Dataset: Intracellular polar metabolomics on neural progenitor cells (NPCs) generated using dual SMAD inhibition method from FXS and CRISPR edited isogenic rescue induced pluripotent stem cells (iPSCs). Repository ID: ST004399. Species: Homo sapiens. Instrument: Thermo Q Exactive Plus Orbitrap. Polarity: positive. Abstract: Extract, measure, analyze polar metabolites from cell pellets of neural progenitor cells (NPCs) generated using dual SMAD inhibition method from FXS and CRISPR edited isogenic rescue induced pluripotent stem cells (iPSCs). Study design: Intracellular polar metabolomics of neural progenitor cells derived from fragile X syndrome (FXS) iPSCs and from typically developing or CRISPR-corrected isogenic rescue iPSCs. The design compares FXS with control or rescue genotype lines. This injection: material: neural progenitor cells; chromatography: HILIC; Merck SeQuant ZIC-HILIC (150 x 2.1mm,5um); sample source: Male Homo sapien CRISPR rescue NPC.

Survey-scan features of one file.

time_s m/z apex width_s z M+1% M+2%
356 74.097 6.5e6 9 - - -
356 127.087 1.1e6 30 - - -
356 126.103 8.5e5 11 - - -
357 90.092 1.9e6 40 - - -
360 105.102 5.6e6 10 - - -
362 139.050 1.2e6 17 - - -
362 114.066 1.1e6 27 - - -
363 74.097 7.0e6 11 - - -
363 90.092 1.2e6 10 - - -
366 104.107 3.2e6 13 - - -
367 127.087 1.1e6 22 - - -
372 239.106 1.1e8 6 1 8 4
372 118.086 6.0e7 69 1 5 1
372 178.122 3.5e7 6 1 12 -
372 74.097 2.1e7 6 1 4 -
372 144.982 1.5e7 6 1 4 45
372 88.076 1.2e7 54 1 4 -
372 124.087 1.2e7 6 1 6 -
372 171.113 8.2e6 6 1 9 -
372 130.159 7.5e6 6 - - -
372 125.071 6.2e6 13 1 7 -
372 131.118 4.7e6 39 1 5 -
372 343.200 4.3e6 6 - - -
372 220.118 4.0e6 6 - - -
372 224.128 3.7e6 102 1 12 -
372 194.117 3.4e6 6 1 24 -
372 204.123 3.4e6 6 - - -
372 261.087 3.3e6 6 - - -
372 104.071 2.7e6 60 - - -
372 132.102 2.6e6 6 - - -
372 140.118 2.5e6 40 1 8 -
372 90.092 2.3e6 10 - - -
372 111.092 2.3e6 27 1 4 -
372 155.154 2.2e6 6 - - -
372 95.061 2.2e6 87 1 6 -
372 100.112 2.2e6 6 1 6 -
372 129.102 2.0e6 59 - - -
372 240.180 2.0e6 6 - - -
372 146.165 1.7e6 6 - - -
372 112.087 1.7e6 6 - - -
372 276.195 1.6e6 6 1 22 -
372 247.166 1.5e6 6 1 11 -
372 139.123 1.4e6 109 - - -
372 115.123 1.3e6 54 1 5 -
372 126.103 1.3e6 10 - - -
372 166.097 1.2e6 54 - - -
372 117.102 1.2e6 6 - - -
372 202.180 1.1e6 6 - - -
372 186.124 1.1e6 6 - - -
372 170.081 1.1e6 6 - - -
372 98.072 1.1e6 6 - - -
372 123.040 1.1e6 93 - - -
372 139.018 1.0e6 42 - - -
372 154.134 9.7e5 77 - - -
372 97.076 9.6e5 99 - - -
372 156.991 9.2e5 7 - - -
372 73.077 8.7e5 6 - - -
372 86.060 8.4e5 24 - - -
372 101.071 7.9e5 6 - - -
372 102.128 7.6e5 99 - - -
372 91.055 7.0e5 6 - - -
372 174.149 6.9e5 11 - - -
372 212.118 6.6e5 6 - - -
372 161.165 6.4e5 6 - - -
372 208.144 6.3e5 6 - - -
372 237.196 6.1e5 6 - - -
372 143.118 6.1e5 6 - - -
372 149.023 6.0e5 9 - - -
372 85.076 5.9e5 99 - - -
372 166.086 5.9e5 6 - - -
372 120.102 5.8e5 6 - - -
372 99.092 5.8e5 9 - - -
372 230.140 5.7e5 6 - - -
372 97.992 5.6e5 80 - - -
372 128.118 5.3e5 85 - - -
372 71.061 5.2e5 7 - - -
372 158.154 5.2e5 6 - - -
372 114.128 5.2e5 6 - - -
372 279.093 4.8e5 7 - - -
372 180.138 4.8e5 6 - - -
372 157.133 4.8e5 142 - - -
372 140.082 4.7e5 16 - - -
372 165.113 4.7e5 6 - - -
372 84.081 4.7e5 70 - - -
379 136.062 9.6e6 56 - - -
379 104.107 3.1e6 6 - - -
380 171.113 2.8e6 79 - - -
383 189.123 1.4e6 16 1 10 -
383 127.050 8.5e5 17 1 7 -
388 72.081 3.8e6 24 1 5 -
393 105.102 7.0e6 23 - - -
393 113.107 4.6e6 62 - - -
393 90.092 1.9e6 19 - - -
395 104.107 3.3e6 16 - - -
395 124.087 3.0e6 26 - - -
395 115.087 1.2e6 80 - - -
395 126.103 1.1e6 13 - - -
396 70.066 4.6e6 6 - - -
398 116.066 5.0e5 6 - - -
399 116.066 7.4e5 9 - - -
400 104.107 3.1e6 19 - - -
400 90.092 1.8e6 13 1 5 -
400 141.102 1.1e6 84 1 10 -
400 126.103 1.1e6 17 1 11 -
400 116.066 9.6e5 11 - - -
400 157.097 5.5e5 39 - - -
402 70.066 8.8e6 11 1 8 -
402 138.102 4.7e6 50 1 7 -
402 127.087 1.2e6 54 - - -
403 116.071 1.4e8 11 1 0 -
403 117.074 7.7e6 11 1 7 -
403 234.077 1.8e6 52 1 9 6
408 182.081 2.9e6 16 1 12 -
408 136.076 1.1e6 14 - - -
408 165.054 9.0e5 16 1 11 -
408 123.044 4.9e5 13 - - -
408 180.102 4.8e5 20 - - -
409 118.123 1.7e6 9 - - -
410 138.102 3.8e6 36 - - -
410 72.081 1.9e6 34 - - -
413 124.087 2.5e6 9 - - -
416 87.044 5.3e6 6 - - -
416 90.092 1.3e6 23 - - -
416 126.103 1.0e6 11 - - -
418 113.107 3.9e6 56 1 8 -
418 104.071 1.8e6 26 - - -
418 87.092 1.5e6 86 - - -
419 122.081 1.3e7 102 1 5 -
419 88.076 8.6e6 34 - - -
422 129.102 1.5e6 50 - - -
422 146.111 1.1e6 13 - - -
423 125.071 1.7e6 6 - - -
426 146.117 1.3e8 17 1 0 -
426 147.121 1.0e7 17 1 3 1
428 162.112 4.4e7 14 1 8 -
428 87.044 1.4e7 10 1 5 1
428 105.102 8.2e6 36 - - -
428 131.118 1.4e6 47 - - -
428 141.102 9.9e5 9 - - -
429 104.107 4.8e6 31 - - -
429 104.118 2.6e6 63 - - -
429 126.103 9.8e5 29 - - -
429 146.112 5.5e5 10 - - -
432 104.071 1.4e6 40 - - -
433 88.112 1.4e6 17 1 8 -
436 125.071 1.7e6 29 - - -
436 303.137 5.1e5 19 1 14 -
439 147.022 7.1e5 16 - - -
439 198.089 5.8e5 14 - - -
440 130.159 1.1e6 14 - - -
440 252.144 7.4e5 97 - - -
442 123.055 5.5e6 97 - - -
442 115.087 9.2e5 32 - - -
459 338.050 1.4e6 14 - - -
459 711.069 1.3e6 13 1 10 108
459 715.063 1.2e6 13 1 7 59
459 340.047 1.2e6 13 - - -
459 446.053 1.1e6 14 - - -
459 499.056 8.9e5 14 - - -
459 444.056 8.8e5 14 - - -
459 497.059 7.7e5 13 - - -
459 501.053 7.1e5 13 - - -
459 179.040 7.0e5 13 - - -
459 177.043 6.9e5 14 - - -
459 448.050 6.8e5 14 - - -
459 709.072 6.6e5 14 1 8 -
459 285.046 6.5e5 13 - - -
461 336.052 6.8e5 14 - - -
462 126.102 5.3e5 7 - - -
463 127.087 4.8e5 9 - - -
465 137.046 5.3e5 34 - - -
466 212.095 3.9e7 33 1 8 4
466 140.118 2.3e6 7 - - -
466 239.139 5.7e5 40 1 12 -
466 205.068 4.7e5 7 - - -
468 136.062 1.1e7 76 - - -
468 124.087 2.5e6 21 - - -
468 111.092 1.2e6 19 1 7 -
469 120.066 1.0e7 11 1 5 -
469 138.102 2.9e6 108 1 8 -
469 74.061 2.9e6 9 1 4 -
469 106.086 2.1e6 13 1 5 -
469 126.103 1.3e6 19 - - -
469 212.139 1.2e6 30 - - -
469 213.123 1.1e6 29 1 11 -
469 154.134 6.1e5 67 - - -
469 231.134 5.3e5 29 - - -
471 102.055 2.7e6 13 1 5 -
472 74.097 6.6e6 33 - - -
472 162.076 5.1e5 46 - - -
473 156.077 7.8e6 17 1 7 -
473 110.071 2.6e6 17 1 6 -
473 114.066 2.2e6 6 - - -
475 124.087 2.4e6 17 - - -
475 131.118 1.4e6 7 - - -
475 95.061 1.0e6 108 - - -
475 114.103 5.5e5 16 - - -
475 309.129 4.7e5 14 - - -
476 74.097 6.8e6 31 - - -
476 203.175 9.5e5 29 - - -
476 115.087 9.0e5 9 - - -
476 132.072 8.0e5 14 - - -
476 230.150 6.7e5 30 - - -
476 176.118 6.4e5 26 - - -
478 104.107 3.9e6 6 1 7 -
478 140.118 2.6e6 51 - - -
478 195.113 1.7e6 27 - - -
478 133.074 1.3e6 13 - - -
478 90.092 1.1e6 104 - - -
478 177.102 1.1e6 30 - - -
478 152.118 1.1e6 30 1 12 -
478 194.129 8.0e5 31 1 13 -
479 132.077 1.3e8 13 1 4 -
479 133.080 5.6e6 9 1 2 -
479 114.066 4.9e6 9 1 4 -
479 258.110 2.0e6 13 1 10 -
479 111.055 1.5e6 11 1 8 -
479 102.092 5.0e5 65 - - -
481 90.055 5.6e6 11 1 3 -
481 104.071 1.2e6 14 - - -
482 104.107 4.1e6 10 1 7 -
482 141.102 1.1e6 65 - - -
482 132.083 7.7e5 9 - - -
483 129.066 1.9e7 13 1 6 1
483 83.061 3.0e6 9 1 4 -
483 72.081 1.7e6 37 - - -
483 151.086 5.8e5 29 - - -
485 105.102 9.7e6 28 - - -
485 84.045 4.4e6 4 - - -
485 127.087 1.3e6 31 - - -
485 123.040 9.3e5 26 - - -
485 144.113 5.1e5 28 - - -
486 88.076 1.0e7 23 - - -
486 104.118 3.5e6 58 - - -
488 131.118 4.5e6 13 1 8 -
488 83.061 2.6e6 10 - - -
488 87.092 2.2e6 26 1 5 -
488 129.102 9.1e5 47 - - -
489 250.051 2.2e6 23 1 7 -
489 125.071 1.6e6 20 - - -
489 85.048 1.2e6 6 - - -
489 211.107 8.5e5 28 - - -
491 169.058 7.5e6 17 1 6 -
491 151.048 1.5e6 17 - - -
491 152.032 1.1e6 17 - - -
491 127.123 1.1e6 16 - - -
491 130.044 8.9e5 13 - - -
491 191.040 6.3e5 20 - - -
491 130.043 5.9e5 6 - - -
491 225.053 5.0e5 17 - - -
492 130.054 1.1e6 14 - - -
492 147.069 1.1e6 9 - - -
492 185.032 6.7e5 9 - - -
492 103.087 6.1e5 9 - - -
492 80.050 5.6e5 16 - - -
493 84.045 4.8e7 13 1 4 -
493 148.079 1.1e7 13 1 2 -
493 171.076 4.7e6 13 1 9 -
493 113.107 3.2e6 9 - - -
493 86.060 2.1e6 20 - - -
493 148.073 1.6e6 13 - - -
493 146.092 1.4e6 13 1 9 -
493 110.027 9.4e5 13 - - -
493 332.561 8.3e5 14 2 21 -
493 146.165 6.3e5 57 - - -
495 130.050 2.0e8 13 1 0 1
495 147.076 2.0e8 13 1 0 1
495 84.045 4.5e7 10 1 5 -
495 131.053 1.1e7 14 1 2 -
495 101.071 4.5e6 6 1 6 -
495 664.115 4.0e6 13 1 25 6
496 123.055 7.2e6 202 - - -
496 315.114 5.4e5 16 - - -
498 130.045 1.3e6 13 - - -
499 234.077 2.9e6 23 - - -
499 104.107 2.3e6 7 - - -
499 156.042 1.1e6 21 - - -
499 239.101 6.0e5 14 - - -
500 576.192 1.0e6 13 1 25 -
500 381.079 4.8e5 11 - - -
502 365.105 9.4e6 13 1 13 2
502 133.061 2.0e6 13 1 5 -
503 125.071 1.4e6 7 - - -
503 280.186 5.9e5 43 - - -
506 105.102 1.0e7 17 - - -
506 473.119 5.3e5 11 1 24 -
508 136.062 8.1e6 24 - - -
508 164.118 8.1e5 27 - - -
508 89.079 5.4e5 87 - - -
510 202.071 5.8e5 13 - - -
512 165.102 6.8e5 30 - - -
513 88.076 1.2e7 37 - - -
513 104.071 1.8e6 26 1 6 -
513 125.071 1.4e6 244 - - -
513 182.129 4.7e5 34 - - -
515 308.091 1.7e7 13 1 10 5
515 105.102 1.1e7 17 1 5 -
516 122.081 8.0e6 30 - - -
516 330.072 5.6e6 11 1 10 4
516 179.048 5.1e5 14 - - -
518 84.045 2.1e7 11 1 5 -
518 87.092 1.9e6 11 - - -
518 106.050 1.6e6 10 1 6 -
518 72.081 1.5e6 43 - - -
518 127.087 1.2e6 30 - - -
518 114.103 1.1e6 34 - - -
518 76.040 5.2e5 11 - - -
519 126.103 1.3e6 27 - - -
520 148.060 9.1e7 11 1 0 1
520 130.050 3.7e7 11 - - -
520 102.055 6.8e6 11 1 4 -
520 74.097 6.6e6 11 - - -
520 149.064 5.1e6 11 1 2 -
520 86.097 9.7e5 23 - - -
520 118.061 9.2e5 11 - - -
520 147.113 6.1e5 61 1 14 -
522 399.144 7.4e6 11 1 15 5
522 113.107 3.2e6 31 - - -
522 104.107 2.5e6 6 - - -
522 250.093 1.7e6 30 1 10 -
522 171.076 1.2e6 11 - - -
522 340.027 8.8e5 17 1 10 -
522 179.154 8.3e5 14 - - -
522 298.096 7.4e5 13 1 13 -
522 128.118 7.1e5 106 - - -
522 162.112 6.8e5 17 - - -
525 206.055 3.5e6 18 1 7 -
525 222.029 1.1e6 18 - - -
526 184.066 1.8e6 14 - - -
526 184.062 9.0e5 14 - - -
526 184.097 7.3e5 13 - - -
526 184.087 5.1e5 11 - - -
527 395.160 1.4e6 14 - - -
527 185.070 1.3e6 16 - - -
527 284.032 7.2e5 24 - - -
529 184.073 3.8e8 16 1 5 1
529 367.139 2.8e7 13 1 11 2
529 262.050 1.9e7 16 1 3 3
529 125.000 1.8e6 14 - - -
530 427.105 4.9e6 11 1 14 4
530 134.045 2.4e6 9 1 6 -
530 88.040 6.4e5 17 - - -
530 263.049 5.5e5 16 - - -
532 389.121 1.2e6 16 - - -
532 184.060 6.7e5 11 - - -
532 98.984 5.4e5 17 - - -
535 86.097 7.2e6 11 1 8 -
536 316.190 6.5e5 16 - - -
543 88.076 1.0e7 13 - - -
543 74.097 7.4e6 26 - - -
543 124.087 1.7e6 10 - - -
545 489.114 8.5e5 11 1 17 -
546 212.043 1.7e6 13 1 4 -
546 72.081 1.0e6 7 - - -
546 132.077 6.1e5 13 1 7 -
547 114.066 6.8e6 13 1 4 -
547 204.086 1.4e6 14 1 9 -
547 138.055 1.1e6 13 1 9 -
549 608.088 1.1e6 13 1 18 6
552 105.102 1.1e7 24 - - -
552 104.107 1.1e7 24 - - -
552 74.097 6.7e6 10 - - -
555 88.076 1.2e7 16 1 5 -
556 140.118 1.9e6 29 - - -
559 105.102 1.1e7 10 1 5 -
559 87.092 1.2e6 36 1 5 -
559 142.026 5.9e5 4 - - -
560 124.087 1.8e6 27 - - -
560 72.081 1.2e6 24 - - -
560 129.102 8.7e5 39 - - -
560 70.066 4.8e5 87 - - -
562 104.107 2.4e7 9 1 6 -
562 88.076 1.1e7 11 - - -
565 127.087 5.9e5 96 - - -
565 220.003 5.6e5 13 - - -
566 126.103 6.6e5 39 - - -
566 164.008 5.0e5 14 - - -
566 343.012 4.9e5 10 - - -
568 283.045 8.1e5 11 - - -
569 142.026 5.6e6 17 1 3 1
570 90.092 1.1e6 10 - - -
572 130.050 7.8e5 7 - - -
575 239.106 4.7e5 34 - - -
576 124.087 1.8e6 11 - - -
576 162.112 6.4e5 33 1 9 -
578 114.091 2.7e6 10 - - -
578 223.074 7.3e5 13 1 8 -
579 74.097 7.4e6 47 - - -
579 90.092 1.3e6 37 1 6 -
579 72.081 7.3e5 32 - - -
582 131.118 6.7e6 20 1 7 -
583 114.091 2.9e6 14 1 7 -
590 104.071 8.8e5 7 - - -
590 119.090 8.1e5 17 - - -
593 195.113 1.5e6 89 1 11 -
593 176.118 8.6e5 66 - - -
593 212.139 7.2e5 53 - - -
593 213.123 6.7e5 67 - - -
593 194.129 6.5e5 99 1 11 -
593 151.086 5.5e5 105 1 10 -
